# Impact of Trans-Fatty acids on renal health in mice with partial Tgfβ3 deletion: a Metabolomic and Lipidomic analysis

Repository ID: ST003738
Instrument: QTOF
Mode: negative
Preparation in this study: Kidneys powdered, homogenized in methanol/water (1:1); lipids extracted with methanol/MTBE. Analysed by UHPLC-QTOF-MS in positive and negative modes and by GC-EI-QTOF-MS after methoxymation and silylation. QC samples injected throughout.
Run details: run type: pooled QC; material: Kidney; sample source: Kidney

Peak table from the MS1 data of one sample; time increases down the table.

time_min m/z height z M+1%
7.98 579.391 1.4e3 1 40
7.98 152.899 9.6e2 - -
8.00 295.992 1.3e3 - -
8.01 900.576 9.0e2 - -
8.03 802.521 9.7e2 - -
8.05 672.027 1.1e3 - -
8.06 381.232 9.5e2 - -
8.10 858.546 1.3e3 - -
8.10 282.011 1.3e3 - -
8.11 254.937 3.5e3 - -
8.11 146.960 1.1e3 - -
8.13 206.988 2.9e3 - -
8.13 376.951 1.2e3 - -
8.16 521.992 2.1e3 - -
8.20 357.027 1.5e3 - -
8.20 363.928 1.1e3 - -
8.20 835.556 9.8e2 - -
8.21 430.006 1.7e3 - -
8.28 830.554 1.3e3 - -
8.30 465.920 1.0e3 - -
8.31 758.497 1.6e3 1 49
8.31 180.917 1.5e3 - -
8.33 430.048 1.0e3 - -
8.35 374.955 2.4e3 - -
8.38 460.003 1.7e3 - -
8.40 796.513 1.8e3 1 58
8.43 144.923 9.8e2 - -
8.43 236.951 9.6e2 - -
8.45 746.045 1.5e3 1 60
8.46 755.078 1.8e3 - -
8.46 256.953 1.3e3 - -
8.48 533.023 1.8e3 - -
8.51 884.563 1.2e3 - -
8.53 270.971 2.8e3 - -
8.53 166.866 1.2e3 - -
8.55 744.047 1.9e3 - -
8.58 754.077 2.6e3 - -
8.60 180.900 1.2e3 - -
8.60 958.497 1.1e3 2 68
8.63 699.123 1.1e3 - -
8.65 225.005 9.5e2 - -
8.66 596.011 1.5e3 - -
8.66 256.934 1.5e3 - -
8.73 352.859 1.6e3 - -
8.80 812.510 1.7e3 1 51
8.81 376.951 1.2e3 - -
8.85 146.962 1.3e3 - -
8.85 281.967 9.3e2 - -
8.86 164.929 1.6e3 - -
8.88 193.030 9.6e2 - -
8.90 385.982 3.2e3 - -
8.90 816.539 1.5e3 - -
8.91 239.907 1.3e3 - -
8.91 917.540 1.0e3 1 55
8.93 328.956 3.6e3 - -
8.93 956.983 2.4e3 - -
8.93 433.966 1.0e3 - -
8.95 301.932 1.3e3 - -
8.95 745.048 1.3e3 - -
8.96 289.907 9.9e2 - -
8.96 437.950 9.4e2 - -
8.98 957.490 2.0e3 1 34
9.00 957.978 1.9e3 - -
9.01 330.953 1.6e3 - -
9.05 299.936 2.8e3 1 28
9.05 329.958 1.3e3 - -
9.05 752.487 9.5e2 1 41
9.06 818.067 1.3e3 - -
9.08 235.943 3.4e3 - -
9.10 523.989 1.2e3 - -
9.10 817.542 9.0e2 - -
9.13 860.562 1.1e3 - -
9.13 255.942 9.8e2 - -
9.15 818.551 1.5e3 - -
9.16 291.894 9.1e2 - -
9.20 365.923 9.1e2 - -
9.21 370.003 2.1e3 - -
9.26 740.488 1.1e3 - -
9.26 820.065 9.0e2 - -
9.30 754.503 1.4e3 - -
9.30 971.993 1.3e3 2 106
9.36 288.936 1.5e3 - -
9.36 209.928 1.1e3 - -
9.36 547.193 8.9e2 - -
9.38 304.914 3.2e3 - -
9.38 217.861 1.2e3 - -
9.38 850.953 9.9e2 - -
9.40 529.238 1.9e3 - -
9.40 338.875 1.8e3 - -
9.40 262.859 1.3e3 - -
9.40 553.270 1.2e3 - -
9.40 525.239 1.1e3 - -
9.40 192.930 9.4e2 - -
9.41 92.921 3.0e3 - -
9.41 564.251 2.7e3 1 32
9.41 221.948 2.4e3 - -
9.41 58.959 2.3e3 - -
9.41 204.981 2.1e3 - -
9.41 160.990 2.0e3 - -
9.41 528.238 1.8e3 - -
